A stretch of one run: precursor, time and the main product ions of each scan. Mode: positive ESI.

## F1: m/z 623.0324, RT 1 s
# over 70%
540.0057; 623.0327
# 30 to 70%
477.9897; 558.0154
# 10 to 30%
393.9719; 455.9873; 475.9953; 413.9767; 331.9550; 415.9771; 541.0109
# up to 10%
289.9432; 351.9568; 457.9880; 329.9555; 478.9872; 269.9388; 287.9467; 349.9655; 373.9633; 353.9617; 245.9367; 411.9819; 333.9496; 291.9387; 559.0114; 125.9891

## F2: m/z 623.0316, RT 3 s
# over 70%
540.0051; 623.0297
# 30 to 70%
477.9887; 558.0186
# 10 to 30%
475.9919; 393.9713; 455.9877; 413.9763; 541.0115; 415.9732; 331.9527
# up to 10%
289.9415; 351.9590; 457.9816; 353.9512; 274.9344; 559.0211; 373.9615; 478.9885; 333.9499; 290.9247; 269.9375; 395.9677; 291.9407; 204.9728; 391.9709; 287.9450; 539.8823; 414.9712; 352.9447; 411.9813

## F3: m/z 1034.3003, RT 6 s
# over 70%
413.2641
# 10 to 30%
414.2664; 301.1405; 413.1909
# up to 10%
414.1974; 644.0043; 415.2672; 416.2770; 454.2871; 165.0548; 494.1469

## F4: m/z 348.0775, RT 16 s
# over 70%
221.0174
# 10 to 30%
280.0887; 104.1065
# up to 10%
198.9759; 222.0183; 281.0960

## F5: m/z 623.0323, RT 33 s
# over 70%
623.0317; 540.0057
# 30 to 70%
477.9883
# 10 to 30%
558.0142; 393.9702; 475.9920; 455.9912; 415.9722; 541.0108; 331.9524; 413.9738
# up to 10%
289.9448; 351.9579; 457.9837; 373.9654; 291.9390; 290.9256; 395.9630; 353.9501; 287.9466; 333.9453; 478.9857; 269.9354; 311.9446; 559.0227; 274.9324; 245.9374; 125.9896; 352.9470; 292.9230; 391.9791

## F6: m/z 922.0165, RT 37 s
# over 70%
922.0184
# 10 to 30%
280.0910
# up to 10%
104.1062; 789.9951; 258.1034; 677.9905; 307.0783; 340.0522; 642.0146; 380.1260; 544.0059; 281.0857; 280.1264; 632.4532

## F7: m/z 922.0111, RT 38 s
# over 70%
922.0167
# 10 to 30%
280.0912
# up to 10%
221.0173; 104.0906; 301.1531; 742.0820; 790.9710; 259.1169; 803.0569; 859.5513; 789.9499; 104.1077; 425.0618; 565.9744; 790.0176

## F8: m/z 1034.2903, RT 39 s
# over 70%
413.2647
# 30 to 70%
414.2678
# 10 to 30%
104.1017; 301.1382
# up to 10%
280.0881; 414.1841; 221.0210; 413.1075; 258.1081; 454.2931; 113.1069; 302.1312; 644.0323; 964.4343; 415.2775

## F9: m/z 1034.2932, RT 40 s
# over 70%
413.2599
# 10 to 30%
414.2712; 301.1377
# up to 10%
104.1071; 413.1653; 189.0142; 280.0998; 643.9904; 221.0256; 258.1102; 280.0837; 414.1921; 454.2874; 343.1589; 414.0858; 403.1434; 800.0860; 542.9252

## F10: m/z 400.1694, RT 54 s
# over 70%
184.0742
# 10 to 30%
104.1011
# up to 10%
124.9985; 217.1093; 312.1035; 140.0707

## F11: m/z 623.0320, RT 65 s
# over 70%
540.0071; 623.0314
# 30 to 70%
477.9873; 558.0161
# 10 to 30%
475.9921; 393.9717; 455.9857; 413.9786; 415.9716; 331.9547; 541.0084; 351.9603
# up to 10%
289.9415; 457.9868; 478.9915; 395.9657; 559.0199; 125.9909; 290.9277; 353.9532; 287.9455; 311.9514; 539.8960; 329.9532; 274.9362; 352.9444; 373.9640; 391.9749; 248.9787; 269.9323; 333.9413; 247.9321; 288.9272; 168.0043

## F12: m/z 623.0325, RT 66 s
# over 70%
540.0060; 623.0327
# 30 to 70%
477.9902; 558.0176
# 10 to 30%
393.9711; 455.9865; 475.9940; 413.9741; 415.9730; 331.9527; 541.0113
# up to 10%
351.9577; 289.9419; 457.9848; 125.9911; 391.9761; 395.9607; 373.9669; 478.9812; 287.9461; 333.9471; 269.9359; 329.9560; 290.9286; 353.9573; 411.9830; 291.9412; 354.9373; 309.9568; 352.9412; 311.9464; 292.9281

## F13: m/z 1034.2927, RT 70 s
# over 70%
413.2628
# 10 to 30%
414.2675; 413.2021; 301.1349
# up to 10%
414.2320; 415.2751; 171.0098; 104.1055; 413.0896; 189.0187; 584.8491; 358.1635

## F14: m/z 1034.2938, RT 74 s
# over 70%
413.2633
# 10 to 30%
414.2631; 301.1388
# up to 10%
415.2707; 413.1625; 414.2109; 454.2998; 768.2718; 644.0245; 302.1602; 597.0388; 414.1709; 621.9808; 414.1286; 351.9761

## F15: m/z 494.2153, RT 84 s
# over 70%
177.0288
# 10 to 30%
288.0582; 135.1168; 195.0421; 130.0476; 131.0462; 181.0650; 178.0146; 153.1295
# up to 10%
160.0073; 179.0177; 249.0517; 185.0393; 306.0493; 149.0405; 231.0417; 306.0744; 289.0545; 104.9539; 139.0807; 149.0251; 231.0027; 130.0227; 165.0669; 413.2596

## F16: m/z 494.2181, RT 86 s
# over 70%
177.0323
# 30 to 70%
130.0495
# 10 to 30%
178.0203; 288.0628; 249.0540; 231.0378; 153.1284; 131.0458
# up to 10%
149.0375; 306.0790; 135.1177; 195.0421; 179.0243; 289.0465; 160.0041; 160.9919; 181.0527; 237.9047; 184.0650; 99.0379; 380.4192; 195.0092; 232.9525; 107.0710; 199.0973; 306.0293; 256.9680; 210.1129; 257.0672

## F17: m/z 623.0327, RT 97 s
# over 70%
540.0044; 623.0324
# 30 to 70%
477.9871; 558.0180
# 10 to 30%
393.9730; 475.9943; 455.9874; 413.9783; 331.9524; 415.9711; 541.0078
# up to 10%
289.9428; 457.9825; 351.9604; 269.9362; 353.9517; 329.9579; 395.9621; 290.9276; 287.9474; 373.9632; 478.9812; 311.9473; 391.9734; 291.9378; 309.9479; 414.9666; 559.0214; 371.9716; 349.9656; 125.9913

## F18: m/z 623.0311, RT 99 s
# over 70%
540.0075; 623.0320
# 30 to 70%
477.9901; 558.0188
# 10 to 30%
475.9916; 393.9693; 455.9875; 415.9715; 413.9760; 331.9516; 541.0082; 351.9611
# up to 10%
289.9436; 457.9851; 416.9577; 353.9545; 478.9832; 373.9629; 269.9381; 290.9259; 395.9620; 333.9514; 287.9466; 204.9755; 329.9591; 559.0223; 311.9460; 291.9380; 411.9781; 125.9915; 352.9467; 309.9486; 349.9626; 391.9755; 371.9639; 354.9409

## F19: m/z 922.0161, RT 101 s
# over 70%
922.0193
# up to 10%
622.0228; 677.9806; 316.0720; 229.8954; 330.0608; 789.9704; 627.9540; 754.1536

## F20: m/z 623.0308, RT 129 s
# over 70%
540.0065; 623.0326
# 30 to 70%
477.9887; 558.0179
# 10 to 30%
475.9938; 393.9711; 455.9864; 413.9757; 415.9716; 331.9527; 541.0086
# up to 10%
351.9599; 289.9399; 457.9860; 353.9562; 287.9481; 291.9377; 290.9285; 478.9710; 352.9454; 333.9510; 373.9575; 559.0151; 478.9959; 494.0028; 125.9892; 204.9742; 414.9617; 311.9493; 411.9841

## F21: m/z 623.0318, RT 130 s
# over 70%
540.0053; 623.0311
# 30 to 70%
477.9886; 558.0178
# 10 to 30%
393.9707; 475.9936; 455.9868; 413.9756; 415.9698; 331.9545; 541.0061
# up to 10%
351.9601; 289.9415; 457.9756; 478.9902; 353.9529; 291.9394; 290.9237; 559.0159; 395.9624; 125.9921; 391.9744; 269.9333; 333.9465; 329.9568; 309.9482; 287.9483; 373.9659; 416.9662

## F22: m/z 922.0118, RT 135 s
# over 70%
922.0126
# up to 10%
413.2673; 530.0114; 109.0960; 104.0999; 362.0271; 196.0244; 682.9155

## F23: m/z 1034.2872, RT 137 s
# over 70%
413.2657
# 30 to 70%
414.2691
# 10 to 30%
104.1079
# up to 10%
301.1419; 415.2789; 644.0054; 188.9845; 243.0658; 287.0515

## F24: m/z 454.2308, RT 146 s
# over 70%
184.0730
# 10 to 30%
104.1033; 148.0407; 185.0790
# up to 10%
154.1284; 302.1417; 184.0318; 437.1985; 414.2731; 258.1024; 341.1276; 411.2234; 393.2243; 163.0821; 199.0636; 186.0674; 291.1684; 109.0576; 179.0278; 266.0167; 126.0573; 166.0530; 162.0006; 333.0663; 363.1156; 411.1824

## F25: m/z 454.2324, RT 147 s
# over 70%
184.0727
# 10 to 30%
185.0776; 104.1087; 411.2188
# up to 10%
124.9982; 105.1071; 287.0796; 231.0485; 393.2190; 413.2601; 168.9656; 411.1553; 104.0939; 228.1540; 184.0210; 189.0282; 269.0661; 412.2468; 249.0629; 413.3125; 148.0419; 261.0949; 331.2032; 389.0181; 414.0592; 239.0902; 403.4711; 437.2211; 185.0268; 242.0953; 313.0207; 414.1831; 352.1473; 183.9725; 305.0374; 137.1180

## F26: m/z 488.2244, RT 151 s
# over 70%
184.0727
# 10 to 30%
104.1064; 488.2240
# up to 10%
185.0759; 301.0709; 470.2169; 167.1130; 258.1003

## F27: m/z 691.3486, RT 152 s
# over 70%
301.0721
# 30 to 70%
413.2616
# 10 to 30%
302.0726; 414.2660
# up to 10%
301.1446; 303.0589; 104.1095; 184.0724; 302.1485; 302.0133; 273.0529; 226.0245

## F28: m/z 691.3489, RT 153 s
# over 70%
301.0713
# 30 to 70%
413.2630
# 10 to 30%
302.0753; 414.2738
# up to 10%
301.1367; 303.0728; 302.1387; 104.1081; 342.0901; 146.0711; 414.2395; 622.0262; 171.0019; 319.0703; 413.1375

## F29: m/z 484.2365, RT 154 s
# over 70%
184.0730
# 10 to 30%
104.1047; 466.2341
# up to 10%
466.1869; 209.1369; 423.2168; 466.1405; 424.2154; 184.0203; 121.0915; 301.0593; 209.1109; 113.0553; 125.0744; 204.1375; 257.0111; 214.0766; 338.8517; 124.9970; 448.2091; 291.0080; 167.0543; 215.1018; 315.0692

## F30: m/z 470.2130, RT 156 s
# over 70%
184.0721
# 10 to 30%
251.0674; 104.1063
# up to 10%
470.2129; 185.0724; 413.2501; 301.1279; 371.0747; 307.0693; 258.1158; 231.1178; 412.2047; 109.0427; 338.8733; 124.9767; 301.0417; 413.1935; 171.0074; 180.0523; 187.0748; 186.0818

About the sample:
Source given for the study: animalia
Instrument: maXis
Preparation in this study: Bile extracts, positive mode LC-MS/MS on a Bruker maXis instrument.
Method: positive mode LC-MS/MS, maXis
Material: bile
Study: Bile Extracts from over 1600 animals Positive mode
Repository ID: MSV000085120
